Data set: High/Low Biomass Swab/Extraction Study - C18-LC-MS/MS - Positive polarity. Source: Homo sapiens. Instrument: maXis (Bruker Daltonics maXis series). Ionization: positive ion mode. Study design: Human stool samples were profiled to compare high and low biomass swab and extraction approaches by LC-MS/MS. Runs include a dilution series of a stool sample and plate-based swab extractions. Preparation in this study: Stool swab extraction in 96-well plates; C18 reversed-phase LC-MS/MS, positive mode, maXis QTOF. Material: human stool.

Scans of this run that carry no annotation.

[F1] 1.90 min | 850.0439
Mid-size peaks: m/z 299.923, 247.000, 543.962, 362.047, 387.970, 247.925, 254.968, 731.859
Big peaks: m/z 808.005, 850.045

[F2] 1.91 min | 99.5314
Mid-size peaks: m/z 88.036
Big peaks: m/z 79.020, 88.023, 97.030

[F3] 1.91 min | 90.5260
Mid-size peaks: m/z 88.526
Big peaks: m/z 79.017, 88.023, 90.524

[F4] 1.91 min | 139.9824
Mid-size peaks: m/z 126.968, 81.069, 95.047, 98.954, 119.037, 137.983
Big peaks: m/z 139.982, 82.026, 116.964, 118.045

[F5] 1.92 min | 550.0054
Big peaks: m/z 526.996, 337.108, 510.011, 339.987, 74.935, 442.491, 238.942, 519.517, 498.988, 528.510

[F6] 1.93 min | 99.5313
Mid-size peaks: m/z 83.998
Big peaks: m/z 79.019, 97.031, 88.021, 96.011

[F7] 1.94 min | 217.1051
Mid-size peaks: m/z 176.959, 132.003, 97.071, 133.991, 185.927, 186.076
Big peaks: m/z 217.105, 194.942, 181.090, 105.038

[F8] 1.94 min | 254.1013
Big peaks: m/z 254.097, 163.082, 195.092, 204.964, 217.931, 239.143, 125.992, 95.085, 217.072, 87.047

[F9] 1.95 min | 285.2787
Big peaks: m/z 212.104, 85.102, 156.077, 193.131, 140.117, 263.080, 250.185, 227.041, 221.882, 258.997

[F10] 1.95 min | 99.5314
Big peaks: m/z 97.028, 90.952, 88.025

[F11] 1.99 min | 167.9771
Big peaks: m/z 125.986, 167.975, 162.014, 84.958, 126.992, 124.049, 139.984, 151.095, 142.048, 148.965

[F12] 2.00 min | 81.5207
Big peaks: m/z 79.017

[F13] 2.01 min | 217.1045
Mid-size peaks: m/z 194.013, 184.104, 84.958, 125.057, 193.947, 210.959, 194.945, 125.986, 132.003
Big peaks: m/z 217.107

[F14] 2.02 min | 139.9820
Mid-size peaks: m/z 111.110, 121.034, 118.844, 98.959
Big peaks: m/z 139.983, 121.974, 82.028, 117.041, 99.056, 116.965

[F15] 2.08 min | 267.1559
Big peaks: m/z 267.156, 169.188, 225.009, 83.084, 264.788, 177.112, 265.267, 191.105, 222.072, 238.939

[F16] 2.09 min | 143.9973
Big peaks: m/z 84.959, 126.008, 125.986, 126.961, 122.018, 144.001, 85.941, 104.012, 107.088, 127.075

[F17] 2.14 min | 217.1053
Mid-size peaks: m/z 147.991, 194.975, 183.102, 101.058, 159.115, 176.940
Big peaks: m/z 217.106, 194.947, 191.017, 106.056

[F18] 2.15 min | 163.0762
Mid-size peaks: m/z 160.941, 125.095, 119.000, 121.972, 83.050, 95.084, 143.993
Big peaks: m/z 139.980, 163.073, 105.036

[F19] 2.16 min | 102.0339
Mid-size peaks: m/z 84.959, 80.015, 79.950, 100.066, 78.894, 91.024, 100.030
Big peaks: m/z 88.024, 79.017, 97.028

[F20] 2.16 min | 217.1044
Mid-size peaks: m/z 173.061, 105.034, 113.992, 173.118, 184.091, 160.989, 154.991, 198.133, 215.030
Big peaks: m/z 217.104

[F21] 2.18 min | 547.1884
Big peaks: m/z 337.106, 227.947, 381.166, 353.017, 338.127, 484.142, 233.077, 254.096, 257.913, 455.318

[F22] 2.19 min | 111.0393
Mid-size peaks: m/z 100.012, 100.031, 99.013, 99.000, 79.016, 107.086
Big peaks: m/z 88.024, 87.006, 97.026

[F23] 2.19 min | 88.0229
Big peaks: m/z 79.011

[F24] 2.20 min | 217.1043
Mid-size peaks: m/z 173.006, 146.998, 179.992, 146.040, 155.070, 176.029, 178.996, 199.132, 160.989
Big peaks: m/z 217.104

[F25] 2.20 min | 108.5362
Mid-size peaks: m/z 96.188, 87.000
Big peaks: m/z 98.510, 88.021, 88.522, 97.515, 98.010, 90.525

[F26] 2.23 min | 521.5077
Mid-size peaks: m/z 511.518, 160.989, 481.577, 365.034
Big peaks: m/z 507.501, 498.497, 510.015, 319.195, 361.668, 229.064

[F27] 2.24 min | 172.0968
Big peaks: m/z 150.014, 172.094, 155.107, 132.000, 162.068, 159.140, 142.022, 87.045, 119.045, 91.052

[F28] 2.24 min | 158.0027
Big peaks: m/z 97.067, 106.992, 139.070, 124.999, 127.075, 98.976, 140.081, 126.044, 105.038, 151.078

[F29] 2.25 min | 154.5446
Big peaks: m/z 97.065, 124.032, 152.045, 143.036, 126.987, 110.013, 105.034, 125.168, 145.008, 107.970

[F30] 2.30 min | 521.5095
Big peaks: m/z 499.003, 507.505, 357.018, 396.486, 435.174, 498.484, 284.995, 516.508, 150.961, 327.216

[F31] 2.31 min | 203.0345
Big peaks: m/z 143.999, 130.087, 162.006, 151.012, 163.011, 198.144, 106.971, 161.032, 84.958, 116.006

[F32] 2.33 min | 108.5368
Big peaks: m/z 97.029, 86.012, 97.989, 90.008, 87.004

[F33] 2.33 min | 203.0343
Big peaks: m/z 143.995, 162.006, 130.085, 203.034, 139.041, 193.056, 186.953, 116.000, 84.959, 178.998

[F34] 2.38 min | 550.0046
Big peaks: m/z 519.008, 337.110, 268.965, 519.516, 203.021, 490.690, 337.951, 528.003, 430.054, 538.517

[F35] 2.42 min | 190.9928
Mid-size peaks: m/z 168.976, 190.991, 130.089, 144.997, 126.951, 161.069, 159.067
Big peaks: m/z 167.976, 139.980, 149.964

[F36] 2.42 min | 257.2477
Big peaks: m/z 133.085, 163.074, 239.149, 257.250, 240.210, 142.058, 169.105, 239.129, 187.116, 117.092

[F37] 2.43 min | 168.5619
Big peaks: m/z 149.971, 143.007, 123.114, 107.956, 127.982, 146.028, 144.962, 140.025, 145.062, 105.035

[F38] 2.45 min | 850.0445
Mid-size peaks: m/z 675.969, 638.577, 248.988, 808.998, 667.444, 250.908, 850.045, 632.678, 339.943
Big peaks: m/z 807.999

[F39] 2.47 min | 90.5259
Small peaks: m/z 79.016, 88.079
Big peaks: m/z 88.022

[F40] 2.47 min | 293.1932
Mid-size peaks: m/z 251.101, 275.018, 236.053, 207.057
Big peaks: m/z 293.193, 124.118, 89.063, 102.091, 236.998, 189.044

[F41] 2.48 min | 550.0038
Big peaks: m/z 133.968, 338.112, 526.002, 527.506, 451.508, 466.252, 411.358, 339.093, 526.996, 536.988

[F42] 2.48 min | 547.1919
Mid-size peaks: m/z 519.001, 538.499
Big peaks: m/z 337.103, 500.517, 527.501, 528.012, 243.054, 371.114, 186.109, 501.086

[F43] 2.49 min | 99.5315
Big peaks: m/z 79.018, 90.993, 81.936, 88.023, 97.040, 97.026

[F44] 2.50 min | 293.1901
Big peaks: m/z 193.139, 235.045, 293.189, 123.122, 196.912, 245.038, 233.080, 213.011, 194.135, 265.167

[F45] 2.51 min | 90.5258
Mid-size peaks: m/z 80.092
Big peaks: m/z 88.023, 79.017

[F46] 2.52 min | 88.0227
Big peaks: m/z 80.007

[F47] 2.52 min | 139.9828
Mid-size peaks: m/z 126.972, 116.972, 113.968, 82.024
Big peaks: m/z 139.984, 129.032, 99.032, 98.957, 105.028, 115.968

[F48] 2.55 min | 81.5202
Big peaks: m/z 79.016

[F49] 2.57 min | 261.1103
Big peaks: m/z 143.996, 172.998, 204.005, 126.978, 144.999, 84.961, 225.020, 84.046, 162.012, 243.153

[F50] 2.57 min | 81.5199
Mid-size peaks: m/z 75.012
Big peaks: m/z 79.019

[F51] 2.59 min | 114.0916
Small peaks: m/z 94.011, 110.976
Mid-size peaks: m/z 112.026, 100.006, 104.028, 96.077, 97.068, 85.121
Big peaks: m/z 114.093

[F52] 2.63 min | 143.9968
Big peaks: m/z 91.020, 113.009, 143.995, 84.963, 125.988, 101.948, 125.098, 126.983, 121.043, 122.019

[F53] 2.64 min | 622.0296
Mid-size peaks: m/z 331.988, 179.004, 337.100, 475.987, 532.536, 87.047, 494.578, 203.237, 316.979
Big peaks: m/z 622.029

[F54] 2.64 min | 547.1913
Big peaks: m/z 337.103, 526.990, 133.982, 526.006, 455.157, 349.213, 419.418, 533.504, 294.910, 339.129

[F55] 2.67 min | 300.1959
Big peaks: m/z 300.197, 135.128, 283.179, 258.239, 118.084, 199.094, 275.929, 257.256, 281.242, 283.895

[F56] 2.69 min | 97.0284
Small peaks: m/z 81.963
Big peaks: m/z 88.025, 91.799, 97.028

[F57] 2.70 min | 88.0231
Big peaks: m/z 75.498, 88.025

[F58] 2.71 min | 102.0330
Small peaks: m/z 89.018, 89.039, 95.925
Mid-size peaks: m/z 97.029, 91.028, 94.942, 100.027, 84.960
Big peaks: m/z 88.023, 79.017

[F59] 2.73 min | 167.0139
Big peaks: m/z 125.985, 152.038, 151.095, 143.997, 105.032, 84.960, 112.087, 139.046, 164.061, 126.947

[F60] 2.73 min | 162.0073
Big peaks: m/z 139.980, 162.005, 80.945, 139.060, 147.979, 143.991, 100.995, 140.060, 149.981, 121.970

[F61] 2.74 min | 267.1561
Big peaks: m/z 267.159, 207.121, 161.082, 210.087, 223.142, 199.962, 160.087, 186.138, 108.086, 187.078

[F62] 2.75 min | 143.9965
Big peaks: m/z 84.958, 121.967, 90.025, 134.032, 141.053, 125.983, 104.012, 122.021, 131.960

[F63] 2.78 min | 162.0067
Big peaks: m/z 162.006, 139.982, 105.034, 140.001, 140.065, 142.036, 121.974, 151.064, 157.991, 160.077

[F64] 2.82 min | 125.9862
Mid-size peaks: m/z 109.099, 97.067
Big peaks: m/z 84.959, 102.970, 125.988, 115.051, 88.955, 124.082

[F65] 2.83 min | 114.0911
Mid-size peaks: m/z 110.886
Big peaks: m/z 114.091

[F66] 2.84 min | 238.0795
Mid-size peaks: m/z 148.051, 117.095, 109.103, 127.037, 169.045, 236.178, 151.022
Big peaks: m/z 163.074, 238.079, 105.034

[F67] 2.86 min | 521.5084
Mid-size peaks: m/z 220.070, 214.881, 391.935, 422.015, 364.328, 293.104
Big peaks: m/z 507.493, 507.999, 247.944, 507.521

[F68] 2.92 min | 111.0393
Mid-size peaks: m/z 79.018, 91.025, 99.137, 97.028, 99.952
Big peaks: m/z 99.012, 96.012, 88.022, 87.002, 100.032

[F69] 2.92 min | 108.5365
Mid-size peaks: m/z 97.013
Big peaks: m/z 87.004, 97.030, 91.037, 96.012

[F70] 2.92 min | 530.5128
Big peaks: m/z 519.005, 507.497, 520.003, 462.986, 117.989, 496.039, 414.157, 418.880, 155.070, 307.100

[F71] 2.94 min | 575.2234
Mid-size peaks: m/z 292.883, 409.010
Big peaks: m/z 337.108, 261.112, 413.041, 322.033, 449.925, 366.209, 464.108, 567.047

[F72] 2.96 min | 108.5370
Small peaks: m/z 105.953
Big peaks: m/z 97.031, 95.033, 104.038, 89.118, 87.004

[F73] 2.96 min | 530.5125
Big peaks: m/z 511.015, 520.008, 172.097, 518.995, 495.246, 490.858, 503.479, 455.012, 248.107, 251.980

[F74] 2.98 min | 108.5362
Mid-size peaks: m/z 99.958
Big peaks: m/z 97.031, 97.011, 89.005, 106.033, 88.023, 89.900

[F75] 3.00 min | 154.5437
Big peaks: m/z 113.964, 143.991, 116.013, 143.036, 134.071, 152.038, 128.108, 83.053, 110.017, 121.049

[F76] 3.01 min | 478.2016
Big peaks: m/z 268.115, 233.078, 186.115, 239.041, 172.097, 384.933, 269.121, 393.006, 358.153, 160.989

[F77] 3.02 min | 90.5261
Small peaks: m/z 80.922
Mid-size peaks: m/z 89.024, 82.022
Big peaks: m/z 88.024, 79.017

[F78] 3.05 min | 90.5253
Mid-size peaks: m/z 80.019, 79.095
Big peaks: m/z 88.024, 79.018

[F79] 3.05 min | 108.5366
Big peaks: m/z 104.991, 87.004, 95.027, 97.028

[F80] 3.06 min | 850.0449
Big peaks: m/z 808.001, 523.949, 850.045, 245.941, 573.537, 690.517, 696.438, 248.076, 512.238, 528.949

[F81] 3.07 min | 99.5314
Mid-size peaks: m/z 82.025, 93.916
Big peaks: m/z 88.023, 97.028

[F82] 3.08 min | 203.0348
Mid-size peaks: m/z 186.111, 130.084, 134.014
Big peaks: m/z 143.996, 144.990, 169.090, 135.096, 180.021, 97.990, 162.008

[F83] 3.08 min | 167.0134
Big peaks: m/z 84.960, 143.996, 105.032, 149.954, 139.051, 163.025, 97.994, 126.951, 139.142, 143.967

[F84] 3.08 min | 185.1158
Big peaks: m/z 185.115, 125.986, 175.971, 115.062, 157.993, 182.143, 163.115, 162.008, 109.062, 142.950

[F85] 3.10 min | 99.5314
Mid-size peaks: m/z 92.125
Big peaks: m/z 88.023, 78.000, 97.031, 83.048, 96.007

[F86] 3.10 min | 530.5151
Big peaks: m/z 357.123, 519.001, 400.980, 280.925, 395.482, 486.981, 492.141, 510.161, 193.960, 188.959

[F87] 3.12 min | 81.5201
Mid-size peaks: m/z 79.517
Big peaks: m/z 79.017

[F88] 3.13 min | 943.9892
Mid-size peaks: m/z 248.176, 322.175, 83.023, 585.749, 501.135, 561.640, 480.867, 152.976, 654.619
Big peaks: m/z 943.987

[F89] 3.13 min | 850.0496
Mid-size peaks: m/z 449.988, 567.895, 514.013, 593.734, 583.984, 170.012, 809.020, 553.658, 598.015
Big peaks: m/z 808.002

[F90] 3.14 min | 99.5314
Big peaks: m/z 97.030, 87.003, 88.021, 79.016, 82.013

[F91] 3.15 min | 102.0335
Small peaks: m/z 91.025, 91.978, 90.967
Mid-size peaks: m/z 97.028, 100.033, 82.018, 78.956
Big peaks: m/z 79.017, 88.023

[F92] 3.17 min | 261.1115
Mid-size peaks: m/z 162.007, 221.122, 220.061, 220.032, 235.064, 256.963, 203.991, 204.033, 238.043
Big peaks: m/z 261.115

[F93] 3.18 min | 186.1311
Big peaks: m/z 162.007, 143.997, 95.016, 166.109, 75.027, 151.039, 173.076, 186.133, 127.097, 163.122

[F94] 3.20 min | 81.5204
Big peaks: m/z 79.018, 75.753, 79.520

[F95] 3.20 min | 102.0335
Small peaks: m/z 91.024, 80.016, 79.092, 83.102
Mid-size peaks: m/z 97.029, 74.974, 84.959, 100.031
Big peaks: m/z 88.023, 79.018

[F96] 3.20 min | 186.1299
Big peaks: m/z 186.133, 162.004, 163.112, 151.068, 145.104, 146.043, 84.967, 143.083, 97.969, 99.062

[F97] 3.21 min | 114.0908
Small peaks: m/z 90.952
Mid-size peaks: m/z 111.035, 104.010, 94.011, 99.024
Big peaks: m/z 114.093

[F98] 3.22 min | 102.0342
Small peaks: m/z 85.027, 98.116, 75.898
Mid-size peaks: m/z 94.109, 84.954, 89.018, 87.954
Big peaks: m/z 88.022, 79.018, 97.029

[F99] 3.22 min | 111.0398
Big peaks: m/z 87.002, 79.023, 88.019, 97.029, 100.032

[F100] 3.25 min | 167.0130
Mid-size peaks: m/z 152.038, 124.093, 147.068, 136.056, 150.015
Big peaks: m/z 125.987, 143.996, 84.959, 105.035, 84.974

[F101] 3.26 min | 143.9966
Big peaks: m/z 125.985, 143.996, 84.962, 120.982, 131.966, 121.966, 125.030, 127.079, 102.964, 141.992

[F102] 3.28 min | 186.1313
Big peaks: m/z 163.117, 143.993, 162.004, 165.109, 181.119, 174.098, 177.022, 157.048, 165.050, 167.085

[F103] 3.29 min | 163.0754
Big peaks: m/z 139.980, 163.074, 105.034, 140.063, 126.044, 95.060, 151.064, 97.996, 150.044, 145.014

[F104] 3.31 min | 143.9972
Big peaks: m/z 144.001, 131.964, 125.985, 84.961, 116.006, 120.032, 122.020, 100.935, 104.007, 120.979

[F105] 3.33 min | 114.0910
Mid-size peaks: m/z 110.974
Big peaks: m/z 114.090

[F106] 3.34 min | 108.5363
Mid-size peaks: m/z 102.910, 98.985
Big peaks: m/z 87.004, 95.033, 96.006, 82.997

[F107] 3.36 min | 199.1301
Mid-size peaks: m/z 174.973, 107.051, 159.974, 136.005, 146.998, 126.090, 177.977, 126.037, 177.954
Big peaks: m/z 199.129

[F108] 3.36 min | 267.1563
Mid-size peaks: m/z 232.114, 206.041, 229.074
Big peaks: m/z 267.156, 209.238, 249.144, 207.172, 80.927, 226.137, 186.112

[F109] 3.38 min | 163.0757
Big peaks: m/z 139.983, 163.073, 97.970, 151.064, 105.033, 158.011, 137.055, 143.071, 149.980, 141.977

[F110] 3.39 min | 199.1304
Big peaks: m/z 199.131, 137.060, 155.013, 124.007, 158.979, 105.032, 183.145, 176.008, 112.005, 140.984

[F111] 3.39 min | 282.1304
Big peaks: m/z 186.111, 119.089, 165.045, 115.075, 233.066, 200.860, 192.967, 218.942, 205.049, 239.154

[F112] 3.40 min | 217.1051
Mid-size peaks: m/z 200.136, 193.103, 161.001, 173.178, 155.995, 195.050, 191.111, 181.076, 105.043
Big peaks: m/z 217.105

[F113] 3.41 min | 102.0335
Small peaks: m/z 82.051, 86.885
Mid-size peaks: m/z 102.034, 91.026, 84.956, 100.038
Big peaks: m/z 88.024, 79.018, 97.029

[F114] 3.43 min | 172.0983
Big peaks: m/z 132.005, 150.012, 169.074, 87.049, 160.036, 163.074, 155.109, 105.036, 172.100, 109.100

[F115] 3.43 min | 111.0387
Mid-size peaks: m/z 96.009, 87.004, 99.017
Big peaks: m/z 97.026, 109.033, 102.022, 90.010, 94.979, 79.014, 88.022

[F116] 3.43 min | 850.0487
Mid-size peaks: m/z 781.199, 809.004, 692.179, 434.220, 775.154, 330.049
Big peaks: m/z 807.993, 476.794, 259.951, 836.537

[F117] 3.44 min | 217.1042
Mid-size peaks: m/z 105.030, 204.051, 159.913, 143.000, 123.037, 213.993, 196.015, 212.060, 153.980
Big peaks: m/z 217.103

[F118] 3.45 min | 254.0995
Big peaks: m/z 172.097, 219.133, 163.074, 158.997, 167.998, 206.069, 85.062, 239.108, 149.098, 210.125
